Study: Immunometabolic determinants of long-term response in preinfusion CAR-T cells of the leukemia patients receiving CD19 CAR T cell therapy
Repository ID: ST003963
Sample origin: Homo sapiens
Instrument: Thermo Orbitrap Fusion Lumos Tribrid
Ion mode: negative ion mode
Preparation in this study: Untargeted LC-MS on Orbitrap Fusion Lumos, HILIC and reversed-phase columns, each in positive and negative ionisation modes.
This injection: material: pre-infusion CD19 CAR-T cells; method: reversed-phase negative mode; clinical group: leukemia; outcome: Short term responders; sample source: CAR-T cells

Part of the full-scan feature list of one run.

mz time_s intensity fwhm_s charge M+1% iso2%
802.5625 463 6.2e4 7 - - -
521.0456 463 5.4e4 7 - - -
319.0195 463 2.3e5 39 - - -
274.9950 463 2.2e5 65 - - -
334.9776 463 1.6e5 24 - - -
248.9606 463 6.6e4 95 - - -
487.0427 463 5.1e4 11 - - -
379.0015 464 3.8e5 57 - - -
254.9871 464 2.7e5 47 - - -
202.1152 464 1.1e5 9 - - -
272.9799 464 5.5e4 12 - - -
389.0433 464 5.7e4 6 - - -
338.9891 465 3.6e5 25 - - -
201.3520 465 2.1e5 22 - - -
808.3133 465 1.7e5 16 - - -
180.0669 465 1.1e5 4 - - -
367.0402 465 8.7e4 40 - - -
421.0501 465 5.3e4 4 - - -
374.9901 466 3.8e5 37 - - -
353.0048 466 3.6e5 52 - - -
368.9993 466 3.4e5 72 - - -
328.9866 466 1.8e5 24 - - -
293.0040 466 1.6e5 84 - - -
187.1344 466 1.5e5 4 - - -
309.0170 466 1.3e5 54 - - -
303.0268 466 9.0e4 87 - - -
308.9799 466 7.3e4 20 - - -
309.1022 466 6.0e4 3 - - -
388.0304 466 5.5e4 14 - - -
236.1058 466 2.6e5 3 - - -
347.0143 466 2.2e5 55 - - -
221.1549 466 1.7e5 3 - - -
283.0192 466 1.0e5 44 - - -
243.0066 466 9.5e4 97 - - -
521.0265 466 7.3e4 10 - - -
202.0453 467 2.6e5 15 - - -
543.0308 467 5.9e4 31 - - -
351.0087 468 3.2e5 89 - - -
298.9766 468 2.0e5 6 - - -
118.9271 468 5.9e4 36 - - -
284.9807 468 5.6e4 6 - - -
339.0082 468 3.5e5 78 - - -
312.9922 468 2.6e5 50 - - -
367.0205 468 2.6e5 51 - - -
263.0121 468 1.8e5 44 - - -
207.1382 468 1.5e5 4 - - -
293.0225 468 9.8e4 35 - - -
283.1922 468 9.6e4 11 - - -
537.0399 468 7.4e4 27 - - -
557.0266 468 7.1e4 9 - - -
363.0458 468 6.5e4 21 - - -
255.0264 468 6.1e4 4 - - -
885.5521 468 5.3e4 3 - - -
385.0113 469 3.3e5 53 - - -
365.0050 469 3.1e5 53 - - -
299.0132 469 2.2e5 48 - - -
228.9902 469 1.3e5 45 - - -
241.1448 469 1.3e5 7 - - -
569.3664 469 9.1e4 67 - - -
541.0522 469 8.7e4 15 - - -
381.0362 469 1.5e5 45 - - -
361.0301 469 1.2e5 51 - - -
313.2394 469 7.4e4 7 - - -
525.0008 469 5.5e4 6 - - -
379.0207 470 2.3e5 48 - - -
327.0078 470 2.3e5 59 - - -
289.0099 470 2.1e5 44 - - -
357.0169 470 3.0e5 30 - - -
178.2915 470 7.4e4 6 - - -
543.0106 470 6.5e4 9 - - -
420.2514 471 3.8e5 3 - - -
354.9839 471 1.7e5 43 - - -
315.2548 471 7.7e4 8 - - -
237.0158 471 6.6e4 9 - - -
395.0517 471 6.1e4 12 - - -
387.0269 472 4.3e5 43 - - -
298.9945 472 3.2e5 14 - - -
401.0426 472 2.1e5 36 - - -
808.3136 472 2.0e5 7 - - -
366.9840 472 1.5e5 43 - - -
411.0469 472 1.0e5 38 - - -
391.0405 472 8.2e4 41 - - -
365.0419 472 6.1e4 15 - - -
325.0101 472 4.0e5 27 - - -
279.0068 472 3.6e5 34 - - -
332.9986 472 3.5e5 53 - - -
359.0144 472 2.7e5 41 - - -
306.9828 472 1.8e5 22 - - -
351.0260 472 1.1e5 44 - - -
373.0300 472 1.1e5 30 - - -
371.0327 472 1.0e5 35 - - -
248.9800 472 7.4e4 7 - - -
337.0104 473 3.9e5 37 - - -
317.0040 473 3.6e5 49 - - -
302.9881 473 3.4e5 37 - - -
350.9894 473 3.1e5 46 - - -
307.0014 473 3.0e5 94 - - -
269.0028 473 2.6e5 43 - - -
311.0135 473 2.4e5 68 - - -
397.0307 473 2.2e5 56 - - -
282.9817 473 2.0e5 38 - - -
290.9882 473 1.9e5 46 - - -
285.1268 473 1.7e5 5 - - -
304.9860 473 1.4e5 97 - - -
295.0188 473 1.2e5 44 - - -
431.0527 473 8.2e4 28 - - -
521.0263 473 6.0e4 4 - - -
142.9929 473 5.9e4 3 - - -
309.1715 473 3.2e5 3 - - -
202.0544 473 3.1e5 3 - - -
270.9817 473 1.8e5 42 - - -
439.0396 473 1.3e5 55 - - -
341.0236 473 1.3e5 44 - - -
344.9800 473 9.9e4 6 - - -
523.0037 473 5.9e4 5 - - -
232.9848 474 2.1e5 6 - - -
201.0731 474 1.2e5 3 - - -
561.0207 474 6.0e4 20 - - -
411.0271 475 1.8e5 57 - - -
233.1548 475 8.1e4 207 - - -
344.9986 476 2.7e5 52 - - -
362.9895 476 2.3e5 48 - - -
429.0373 476 2.2e5 48 - - -
258.0526 476 1.2e5 4 - - -
356.9800 476 1.7e5 22 - - -
331.0201 476 1.4e5 56 - - -
374.0144 476 7.4e4 24 - - -
543.0300 476 7.1e4 7 - - -
503.0539 476 6.3e4 5 - - -
343.0011 477 3.5e5 29 - - -
405.0364 477 7.8e4 25 - - -
502.9971 477 5.4e4 6 - - -
397.0114 477 3.6e5 48 - - -
423.0271 477 1.6e5 46 - - -
327.0255 477 1.3e5 50 - - -
425.1040 477 1.1e5 3 - - -
345.0359 477 8.0e4 29 - - -
533.0452 477 6.0e4 4 - - -
403.0019 478 3.2e5 58 - - -
389.0058 478 3.1e5 73 - - -
403.0212 478 2.8e5 69 - - -
461.0441 478 1.5e5 52 - - -
363.0262 478 1.5e5 55 - - -
413.0426 478 1.3e5 45 - - -
403.0389 478 1.2e5 31 - - -
415.0585 478 1.0e5 26 - - -
325.0288 478 1.0e5 40 - - -
166.9937 478 6.6e4 11 - - -
249.0156 478 6.4e4 5 - - -
367.0395 478 5.9e4 4 - - -
371.0150 478 3.2e5 63 - - -
324.9926 478 2.9e5 77 - - -
475.0599 478 7.0e4 3 - - -
383.0152 479 3.2e5 67 - - -
359.0326 479 9.7e4 33 - - -
583.0234 479 7.3e4 5 - - -
330.9830 480 1.7e5 37 - - -
364.9856 480 1.5e5 59 - - -
537.0393 480 7.3e4 7 - - -
565.0331 480 7.0e4 5 - - -
419.0333 480 3.9e5 44 - - -
417.0176 480 3.7e5 53 - - -
329.0042 480 3.3e5 71 - - -
429.0178 480 3.0e5 51 - - -
266.9873 480 2.1e5 49 - - -
383.0324 480 1.5e5 41 - - -
370.9955 481 3.6e5 39 - - -
375.0078 481 3.5e5 37 - - -
361.0108 481 3.5e5 60 - - -
334.9950 481 3.4e5 43 - - -
447.0280 481 3.4e5 57 - - -
399.0267 481 2.8e5 41 - - -
435.0276 481 2.6e5 59 - - -
343.0200 481 2.2e5 65 - - -
301.0107 481 1.8e5 100 - - -
443.0337 481 1.6e5 55 - - -
473.0434 481 1.2e5 49 - - -
393.0362 481 1.1e5 34 - - -
365.0416 481 6.5e4 6 - - -
201.6865 481 3.0e5 6 - - -
382.9959 481 2.9e5 53 - - -
369.0167 481 2.2e5 47 - - -
128.0355 481 1.4e5 312 - - -
395.0146 482 3.0e5 61 - - -
286.9936 482 2.7e5 45 - - -
345.0165 482 2.4e5 52 - - -
431.0332 482 2.4e5 43 - - -
433.0488 482 2.1e5 40 - - -
417.0370 482 1.4e5 67 - - -
415.0023 482 4.2e5 48 - - -
433.0121 482 4.2e5 69 - - -
377.0051 482 3.2e5 45 - - -
401.0232 482 2.4e5 43 - - -
398.9902 482 1.9e5 55 - - -
389.0237 482 1.8e5 41 - - -
336.9736 482 1.0e5 8 - - -
438.0272 482 6.9e4 3 - - -
388.9864 483 1.9e5 32 - - -
415.0216 484 3.4e5 66 - - -
406.9964 484 3.0e5 57 - - -
